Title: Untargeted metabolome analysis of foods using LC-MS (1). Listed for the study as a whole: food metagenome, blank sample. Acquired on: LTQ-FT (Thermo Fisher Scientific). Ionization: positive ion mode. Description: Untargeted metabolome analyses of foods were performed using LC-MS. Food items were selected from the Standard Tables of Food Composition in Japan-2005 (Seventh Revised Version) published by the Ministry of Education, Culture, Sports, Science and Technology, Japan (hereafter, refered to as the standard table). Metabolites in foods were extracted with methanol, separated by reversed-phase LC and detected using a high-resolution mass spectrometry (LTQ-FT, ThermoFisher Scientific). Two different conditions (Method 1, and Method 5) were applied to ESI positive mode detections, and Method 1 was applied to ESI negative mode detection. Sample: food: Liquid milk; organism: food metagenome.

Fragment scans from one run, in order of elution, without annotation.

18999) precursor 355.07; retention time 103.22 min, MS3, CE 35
# ++++, > 50 %
267.097
# ++, 4–15 %
284.967
# +, ≤ 4 %
307.999	339.295

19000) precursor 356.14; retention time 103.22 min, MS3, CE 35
# ++++, > 50 %
268.017
# +++, 15–50 %
267.162
# ++, 4–15 %
308.905	340.107
# +, ≤ 4 %
269.102	285.815	308.109

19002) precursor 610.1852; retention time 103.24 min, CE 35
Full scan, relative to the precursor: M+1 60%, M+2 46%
# ++++, > 50 %
355.063
# ++, 4–15 %
221.161	267.122	281.103	371.112
# +, ≤ 4 %
251.155	284.863	415.157	489.052	577.136	591.621	592.548

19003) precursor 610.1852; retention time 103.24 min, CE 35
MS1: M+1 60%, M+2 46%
# ++++, > 50 %
355.064
# +++, 15–50 %
267.097	356.183
# ++, 4–15 %
267.945	281.119
# +, ≤ 4 %
221.084	282.118	285.045	338.923	370.896	372.139	434.454	488.680	489.344	576.928	578.123	592.327	593.459

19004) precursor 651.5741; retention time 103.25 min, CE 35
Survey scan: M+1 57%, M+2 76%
# ++++, > 50 %
577.626
# +++, 15–50 %
311.236	581.072	595.490	633.469
# ++, 4–15 %
262.262	264.216	369.004	369.740	517.481	585.105	591.505	612.097	620.158	634.768
# +, ≤ 4 %
339.272	371.242	427.488

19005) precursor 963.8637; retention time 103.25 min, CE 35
# ++++, > 50 %
625.486
# ++, 4–15 %
373.356	643.193	666.320	889.661	898.938	927.785
# +, ≤ 4 %
413.836	429.392	525.688	711.832	756.845	835.208	843.710	850.634	888.621	929.103	947.368

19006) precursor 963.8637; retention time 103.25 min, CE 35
# ++++, > 50 %
625.547	626.521
# +++, 15–50 %
644.331
# ++, 4–15 %
373.259	429.331	430.093	643.021	666.848	682.522	711.752	890.912	947.522
# +, ≤ 4 %
374.288	391.010	749.419	885.937	890.095	911.071

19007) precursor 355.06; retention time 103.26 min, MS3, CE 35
# ++++, > 50 %
267.028
# ++, 4–15 %
285.029	339.125
# +, ≤ 4 %
308.127

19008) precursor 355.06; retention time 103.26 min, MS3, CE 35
# ++++, > 50 %
267.031
# ++, 4–15 %
283.626	284.978
# +, ≤ 4 %
307.890	339.139

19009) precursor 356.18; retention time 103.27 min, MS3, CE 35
# ++++, > 50 %
266.981	268.086
# ++, 4–15 %
285.947	307.961	340.155
# +, ≤ 4 %
284.794

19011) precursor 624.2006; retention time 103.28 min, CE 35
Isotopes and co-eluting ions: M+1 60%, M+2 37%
# ++++, > 50 %
355.172	557.463	605.881
# +++, 15–50 %
358.123	439.249	450.968	532.602	573.232	593.144
# ++, 4–15 %
220.794	267.251	300.176	343.244	380.054	519.458	539.709	560.403	561.606

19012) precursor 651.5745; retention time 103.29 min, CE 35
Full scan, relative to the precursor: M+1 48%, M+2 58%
# ++++, > 50 %
577.527
# +++, 15–50 %
351.434	369.254	435.315	521.563	557.614	595.418	600.431	615.653
# ++, 4–15 %
247.303	265.135	319.226	323.071	504.563	620.794	633.283

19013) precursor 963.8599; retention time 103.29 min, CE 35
# ++++, > 50 %
625.541
# +++, 15–50 %
643.003	890.079
# ++, 4–15 %
373.310	429.215	665.932
# +, ≤ 4 %
435.941	643.875	649.098	653.831	681.383	827.053	871.535	896.546

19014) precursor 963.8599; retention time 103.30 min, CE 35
# ++++, > 50 %
625.503	626.486
# ++, 4–15 %
357.186	373.453	429.265	446.965	643.158	644.333	654.592	699.186	739.730	889.921	890.892	946.787
# +, ≤ 4 %
411.052	645.505	665.546	896.673

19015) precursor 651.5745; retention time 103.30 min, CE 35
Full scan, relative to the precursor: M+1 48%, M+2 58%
# ++++, > 50 %
578.558	603.370
# +++, 15–50 %
265.213	311.032	351.228	369.320	370.452	383.400	577.360	596.060	606.870	634.457
# ++, 4–15 %
271.230	320.325	330.839	516.297	616.489	619.915

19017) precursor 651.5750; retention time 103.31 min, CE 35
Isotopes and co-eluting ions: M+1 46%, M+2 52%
# ++++, > 50 %
369.223	577.701
# +++, 15–50 %
351.397	433.526	595.512
# ++, 4–15 %
337.155	364.234	489.291	505.141	539.357	561.542	563.719	584.046	593.410	605.272	617.826
# +, ≤ 4 %
295.275	564.363

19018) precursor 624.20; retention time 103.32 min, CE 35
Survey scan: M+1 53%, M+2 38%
# ++++, > 50 %
355.322	558.623	593.715	595.484	608.460
# +++, 15–50 %
262.971	289.987	311.359	370.743	420.316	566.964	577.260	579.578	581.796	592.445	605.320	606.480	607.603

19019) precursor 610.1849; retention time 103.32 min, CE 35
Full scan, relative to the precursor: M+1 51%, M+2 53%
# ++++, > 50 %
355.032	356.098	357.108
# +++, 15–50 %
267.064	268.118	269.209	594.530	595.488
# ++, 4–15 %
222.088	242.973	265.971	281.988	404.192	415.211	556.053	578.690	593.605
# +, ≤ 4 %
575.698

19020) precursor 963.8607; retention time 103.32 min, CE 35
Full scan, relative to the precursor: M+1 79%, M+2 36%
# ++++, > 50 %
625.636
# ++, 4–15 %
625.025	642.919	875.503	890.025	893.719
# +, ≤ 4 %
353.407	373.379	728.441	835.712	938.299

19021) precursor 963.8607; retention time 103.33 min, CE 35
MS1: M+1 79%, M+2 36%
# ++++, > 50 %
625.466	626.563
# +++, 15–50 %
372.883	642.751	643.794	890.780
# ++, 4–15 %
374.265	430.468	620.746	644.659	666.988	889.956
# +, ≤ 4 %
391.328	738.378	784.734	834.431	879.926	896.509

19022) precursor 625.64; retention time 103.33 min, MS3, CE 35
# ++++, > 50 %
373.309	391.107
# ++, 4–15 %
509.520

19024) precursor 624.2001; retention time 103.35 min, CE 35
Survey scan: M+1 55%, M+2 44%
# ++++, > 50 %
605.470	606.930
# +++, 15–50 %
288.832	309.143	311.702	342.261	413.661	463.782	498.755	556.556	561.424
# ++, 4–15 %
282.977	307.818	359.745	404.342	553.152	563.499	577.055

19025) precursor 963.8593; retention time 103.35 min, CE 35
# ++++, > 50 %
625.530	626.496
# +++, 15–50 %
643.293	644.200	890.514
# ++, 4–15 %
374.287	430.460	552.690	666.161	857.831	869.766	901.501	929.616
# +, ≤ 4 %
373.356	411.399	526.741	915.098	946.371

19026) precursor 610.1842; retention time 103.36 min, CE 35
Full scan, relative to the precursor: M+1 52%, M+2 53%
# ++++, > 50 %
355.071	356.096	357.206
# +++, 15–50 %
267.038	594.912
# ++, 4–15 %
250.154	267.978	269.079	281.120	282.106	403.183	537.349	545.550	566.745	567.410	579.062	593.678	595.595

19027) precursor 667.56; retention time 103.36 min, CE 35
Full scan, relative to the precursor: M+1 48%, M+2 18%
# ++++, > 50 %
495.537
# +++, 15–50 %
411.458	513.243
# ++, 4–15 %
429.104
# +, ≤ 4 %
320.989	512.464	535.171	535.956	599.600	600.359	636.419	649.371

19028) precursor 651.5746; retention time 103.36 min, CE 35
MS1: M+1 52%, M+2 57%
# ++++, > 50 %
578.687	596.246
# +++, 15–50 %
201.046	312.318	577.368	585.771	603.057	634.608
# ++, 4–15 %
332.302	431.115	433.138	575.490	597.521

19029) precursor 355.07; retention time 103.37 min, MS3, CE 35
# ++++, > 50 %
267.076
# ++, 4–15 %
338.926
# +, ≤ 4 %
135.032

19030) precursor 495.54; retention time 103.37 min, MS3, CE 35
# ++++, > 50 %
479.488
# +++, 15–50 %
243.119
# ++, 4–15 %
163.202	167.013	182.849	261.164	263.456	295.240	313.235	331.071	425.177	439.794
# +, ≤ 4 %
145.080	197.145	229.282	285.382	299.295	397.653

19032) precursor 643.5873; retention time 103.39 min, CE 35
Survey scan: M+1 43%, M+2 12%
# ++++, > 50 %
403.189	626.313
# +++, 15–50 %
268.255	287.025	307.263	325.171	385.401	390.283	415.273	418.182	419.468	507.194	508.440	520.887	568.266	576.687	612.129	625.380

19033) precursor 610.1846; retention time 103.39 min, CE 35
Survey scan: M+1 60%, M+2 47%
# ++++, > 50 %
355.141	356.155	357.130
# +++, 15–50 %
267.090	269.073	579.116	595.016
# ++, 4–15 %
221.265	265.122	266.253	268.001	359.254	397.161	423.199	507.122	558.833	593.467	595.667

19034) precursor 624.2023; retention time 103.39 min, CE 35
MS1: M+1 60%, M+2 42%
# ++++, > 50 %
373.273	575.343
# +++, 15–50 %
413.311	494.503	557.293	576.539
# ++, 4–15 %
356.188	359.404	371.412	403.262	411.240	461.774	462.658	505.405	515.471	552.472	579.217	588.750

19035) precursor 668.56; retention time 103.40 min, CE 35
# ++++, > 50 %
411.453	495.558	514.167
# +++, 15–50 %
452.100	513.331	611.320
# ++, 4–15 %
306.753	390.768	436.508	515.385	583.557	595.205	601.990	637.586
# +, ≤ 4 %
429.246	538.471	619.304

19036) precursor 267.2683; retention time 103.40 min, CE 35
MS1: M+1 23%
# ++++, > 50 %
249.259
# +++, 15–50 %
95.029	97.125	108.990	183.154	185.101
# ++, 4–15 %
110.907	123.133	137.097	150.958	153.049	167.123	222.049
# +, ≤ 4 %
84.909	125.075

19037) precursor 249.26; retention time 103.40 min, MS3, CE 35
# ++++, > 50 %
109.049	231.261
# +++, 15–50 %
94.987	212.935
# ++, 4–15 %
193.075

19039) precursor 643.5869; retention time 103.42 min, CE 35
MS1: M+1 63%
# ++++, > 50 %
612.327	625.561	626.649
# +++, 15–50 %
269.279	376.235	408.092	457.064	490.384	492.155	568.470
# ++, 4–15 %
374.266	430.208	434.154	513.461	521.795	531.453	573.397	598.347

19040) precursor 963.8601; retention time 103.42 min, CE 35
# ++++, > 50 %
625.543	626.731
# +++, 15–50 %
890.998
# ++, 4–15 %
311.164	373.304	429.406	530.362	642.959	648.639	665.029	840.433	879.098	946.904	947.833
# +, ≤ 4 %
430.301	631.371	644.036	930.153

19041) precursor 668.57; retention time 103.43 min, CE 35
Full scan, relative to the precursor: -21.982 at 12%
# ++++, > 50 %
495.553	496.585
# +++, 15–50 %
411.469	514.199	619.650
# ++, 4–15 %
412.434	414.360	437.849	512.427	513.297	536.579	650.340
# +, ≤ 4 %
384.253	429.960	466.942	507.760	523.742	652.752

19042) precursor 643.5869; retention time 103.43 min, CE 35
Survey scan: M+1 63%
# ++++, > 50 %
627.212
# +++, 15–50 %
523.311	595.476
# ++, 4–15 %
313.349	355.260	371.169	381.000	435.090	444.116	455.373	477.383	484.240	519.436	555.640	570.404	577.283	613.258
# +, ≤ 4 %
558.078

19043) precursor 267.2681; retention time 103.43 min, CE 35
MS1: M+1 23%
# ++++, > 50 %
249.232
# +++, 15–50 %
96.955	122.953	150.974
# ++, 4–15 %
83.030	108.997	110.902	125.110	207.105	250.026	252.254
# +, ≤ 4 %
165.105	167.210	170.967	195.168	225.961	232.103	239.128

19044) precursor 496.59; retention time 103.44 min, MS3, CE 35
# ++++, > 50 %
480.551
# +++, 15–50 %
243.300	296.163	313.143

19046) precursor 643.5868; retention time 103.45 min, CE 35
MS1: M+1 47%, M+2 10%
# ++++, > 50 %
626.395
# +++, 15–50 %
372.040	508.225
# ++, 4–15 %
214.821	310.338	361.446	363.292	376.257	446.359	554.308	615.776	624.817

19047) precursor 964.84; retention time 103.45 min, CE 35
# ++++, > 50 %
625.564	626.510
# +++, 15–50 %
644.060
# ++, 4–15 %
364.956	373.341	393.122	642.932	661.240	667.156	701.873	742.549	891.080	897.252
# +, ≤ 4 %
718.814	762.857	821.181	833.545	889.714

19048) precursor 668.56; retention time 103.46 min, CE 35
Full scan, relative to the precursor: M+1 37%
# ++++, > 50 %
496.556
# +++, 15–50 %
411.464	412.359	495.739	513.140	514.309
# ++, 4–15 %
451.480	601.535	637.331	649.727	650.998
# +, ≤ 4 %
430.204	540.229	559.673	564.346	619.262	622.794	623.585

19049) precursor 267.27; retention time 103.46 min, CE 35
# ++++, > 50 %
249.289
# +++, 15–50 %
109.006
# ++, 4–15 %
95.112	97.026	120.044	132.163	165.030	171.211	185.028	210.916	220.764	223.989	250.255
# +, ≤ 4 %
179.123

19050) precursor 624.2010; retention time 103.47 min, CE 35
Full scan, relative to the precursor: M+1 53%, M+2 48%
# ++++, > 50 %
325.657	336.970	373.162	538.428	574.215	576.423	577.048	606.406	607.857
# +++, 15–50 %
221.141	262.101	355.185	445.067	494.003	547.494	559.369	579.084	593.696

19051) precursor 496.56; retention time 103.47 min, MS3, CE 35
# ++++, > 50 %
167.845	243.008	480.702

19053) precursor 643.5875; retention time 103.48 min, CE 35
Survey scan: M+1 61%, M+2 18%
# ++++, > 50 %
627.014
# +++, 15–50 %
313.274	523.266	595.568	613.715
# ++, 4–15 %
236.053	280.787	283.011	289.334	493.560	535.462	555.204	560.309	590.485	599.651	608.313	613.026	627.764

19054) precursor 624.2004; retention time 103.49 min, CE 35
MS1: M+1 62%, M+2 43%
# ++++, > 50 %
373.283
# +++, 15–50 %
355.319	547.334	553.357	558.516	564.576	575.845	588.005	589.557	606.773
# ++, 4–15 %
273.294	437.379	537.272	539.661	557.785	593.434	607.489

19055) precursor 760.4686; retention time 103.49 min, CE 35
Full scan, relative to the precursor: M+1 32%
# ++++, > 50 %
743.374
# ++, 4–15 %
373.226	535.275	639.420	656.395	676.307
# +, ≤ 4 %
225.058	267.316	279.328	295.182	311.257	313.378	323.355	533.292	534.070	682.149	690.484	742.065

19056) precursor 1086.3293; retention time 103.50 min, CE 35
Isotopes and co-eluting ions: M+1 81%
# ++++, > 50 %
609.197	998.592
# +++, 15–50 %
424.843	944.047	955.764

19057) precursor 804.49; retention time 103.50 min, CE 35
# ++++, > 50 %
787.289
# +++, 15–50 %
463.386
# ++, 4–15 %
313.135	325.026	338.306	383.247	683.224	758.649
# +, ≤ 4 %
328.958	568.545	645.986	737.318	743.077

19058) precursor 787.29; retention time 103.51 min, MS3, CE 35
# ++++, > 50 %
598.351
# +++, 15–50 %
214.625	294.861	417.185	550.077	593.402	743.221

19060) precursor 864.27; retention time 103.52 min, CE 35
# ++++, > 50 %
847.312
# +++, 15–50 %
355.044
# ++, 4–15 %
302.981	325.156	341.137	371.071	429.143	444.907	477.256	538.667	646.938	656.414	704.683	743.426	788.301	803.672	829.881	832.841

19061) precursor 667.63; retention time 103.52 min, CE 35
# ++++, > 50 %
411.430
# +++, 15–50 %
580.184	649.308
# ++, 4–15 %
369.775	389.177	398.192	421.393	429.272	505.142	512.234	513.175	523.697	541.788	551.338	599.319	607.463
# +, ≤ 4 %
426.396	597.142

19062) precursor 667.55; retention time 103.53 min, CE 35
# ++++, > 50 %
411.418	495.435
# +++, 15–50 %
513.154
# ++, 4–15 %
428.883	523.522	534.328	541.385	607.481	611.218	618.100	649.574
# +, ≤ 4 %
393.230	401.014	458.454	623.707	624.542	634.046	635.377

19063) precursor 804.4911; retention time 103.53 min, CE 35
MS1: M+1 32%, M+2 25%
# ++++, > 50 %
787.321
# ++, 4–15 %
309.089	313.127	417.321	497.681	527.016	576.351	683.372	697.962	741.872
# +, ≤ 4 %
373.226	375.295	463.263	571.408	596.392	703.908	772.582	785.565

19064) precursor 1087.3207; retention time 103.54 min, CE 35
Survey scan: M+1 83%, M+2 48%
# ++++, > 50 %
341.323	371.014	814.365	1001.960	1019.877	1025.669	1040.702
# +++, 15–50 %
325.139	354.956	430.084	567.367	592.178	598.612	804.490	869.058	949.008	987.509	997.901

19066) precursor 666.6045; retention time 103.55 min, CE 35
# ++++, > 50 %
606.979	635.377	648.495	649.508
# +++, 15–50 %
353.990	431.472	455.544	459.316	506.892	535.185	563.743	569.142	583.068	596.077	609.381	610.460	617.218
# ++, 4–15 %
328.292

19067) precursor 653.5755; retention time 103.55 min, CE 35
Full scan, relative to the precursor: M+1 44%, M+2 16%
# ++++, > 50 %
184.013	443.444	604.675
# +++, 15–50 %
259.098	274.995	305.067	333.293	359.231	369.699	389.481	531.925	551.249	597.210	605.799	607.426	621.547	635.734	636.589

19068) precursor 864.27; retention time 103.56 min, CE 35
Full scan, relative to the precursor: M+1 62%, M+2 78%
# ++++, > 50 %
355.283	743.193	847.345
# +++, 15–50 %
845.378
# ++, 4–15 %
281.109	339.112	401.159	402.332	429.108	477.369	519.181	582.913	680.310	712.242	744.546	772.845	796.456	832.163

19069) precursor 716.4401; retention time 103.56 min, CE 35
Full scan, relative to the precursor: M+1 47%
# ++++, > 50 %
699.375
# ++, 4–15 %
225.160	417.113	461.184	565.306	595.365	667.580	697.467	700.775
# +, ≤ 4 %
319.284	402.770	418.876	499.198	522.932	552.120	611.354	655.354	684.765

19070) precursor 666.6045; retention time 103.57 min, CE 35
# ++++, > 50 %
513.101	523.508	541.341
# +++, 15–50 %
205.093	535.270	567.629	607.550	608.581	635.567	649.392
# ++, 4–15 %
262.217	269.049	383.380	488.973	560.639	565.420	597.359	629.562

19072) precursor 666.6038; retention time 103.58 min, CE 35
# ++++, > 50 %
648.903
# +++, 15–50 %
511.485	559.276	564.143	581.487	582.551	585.409	617.382	648.088
# ++, 4–15 %
250.008	524.319	595.124	599.758	635.339

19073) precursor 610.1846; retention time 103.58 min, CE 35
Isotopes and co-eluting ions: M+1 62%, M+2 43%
# ++++, > 50 %
355.192
# ++, 4–15 %
221.104	223.049	267.059	281.226	378.130	591.310
# +, ≤ 4 %
175.161	251.067	304.995	371.085	415.039	461.231	489.370	533.500	550.732	560.766	592.859

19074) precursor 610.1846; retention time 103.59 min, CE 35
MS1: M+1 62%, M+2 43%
# ++++, > 50 %
355.065	356.166
# ++, 4–15 %
267.047	268.103	281.273	371.088	372.073	416.185	577.459	579.592	592.491	593.361
# +, ≤ 4 %
222.030	403.482	407.150	437.432	543.515	547.813

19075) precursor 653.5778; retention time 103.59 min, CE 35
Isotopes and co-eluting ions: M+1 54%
# ++++, > 50 %
383.356	635.609
# +++, 15–50 %
200.904	347.047	355.306	357.258	389.305	397.299	604.378
# ++, 4–15 %
293.308	317.816	369.423	371.357	401.110	406.323	425.284	448.460	471.682

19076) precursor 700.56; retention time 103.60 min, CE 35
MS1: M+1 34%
# ++++, > 50 %
683.303
# +++, 15–50 %
353.126	669.411
# ++, 4–15 %
327.015	433.088	444.907	464.479	505.252	507.210	509.174	511.902	533.460	549.182	551.388	622.908	633.449	651.841	655.762

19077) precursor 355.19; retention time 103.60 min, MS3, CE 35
# ++++, > 50 %
267.112
# ++, 4–15 %
284.975	339.183
# +, ≤ 4 %
307.976

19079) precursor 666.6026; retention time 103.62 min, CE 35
# ++++, > 50 %
500.110	532.166	607.569	617.227
# +++, 15–50 %
389.785	581.819	598.682	609.242	635.313	648.351	649.061
# ++, 4–15 %
253.054	278.309	403.178	426.972	433.096	463.405

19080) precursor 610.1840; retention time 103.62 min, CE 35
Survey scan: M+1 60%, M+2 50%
# ++++, > 50 %
355.174
# ++, 4–15 %
221.155	266.993	370.822	591.759
# +, ≤ 4 %
196.172	295.258	341.289	415.072	421.190	489.175	518.482	522.329	550.307	576.760	592.527

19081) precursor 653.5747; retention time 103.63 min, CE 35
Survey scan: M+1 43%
# ++++, > 50 %
383.272	635.622
# +++, 15–50 %
187.195	207.163	229.236	265.003	327.201	333.165	341.392	364.802	389.008	406.675	443.135	471.563	583.613	607.205	612.073	637.848

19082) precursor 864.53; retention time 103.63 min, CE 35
# ++++, > 50 %
743.151	847.427
# +++, 15–50 %
355.153	639.387	699.184	814.413	846.822
# ++, 4–15 %
267.106	325.087	329.356	371.130	401.461	415.428	429.080	445.098	796.974	800.874	845.664

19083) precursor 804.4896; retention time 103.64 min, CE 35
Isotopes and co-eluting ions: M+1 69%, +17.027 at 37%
# ++++, > 50 %
787.380
# +++, 15–50 %
655.206	683.218
# ++, 4–15 %
265.016	373.418	415.323	549.461	691.132	740.858	745.923	758.936	786.728
# +, ≤ 4 %
358.880	387.320	443.143	479.322	768.784	772.919

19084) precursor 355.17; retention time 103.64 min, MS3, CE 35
# ++++, > 50 %
267.085
# ++, 4–15 %
284.967	307.893
# +, ≤ 4 %
292.475	339.180
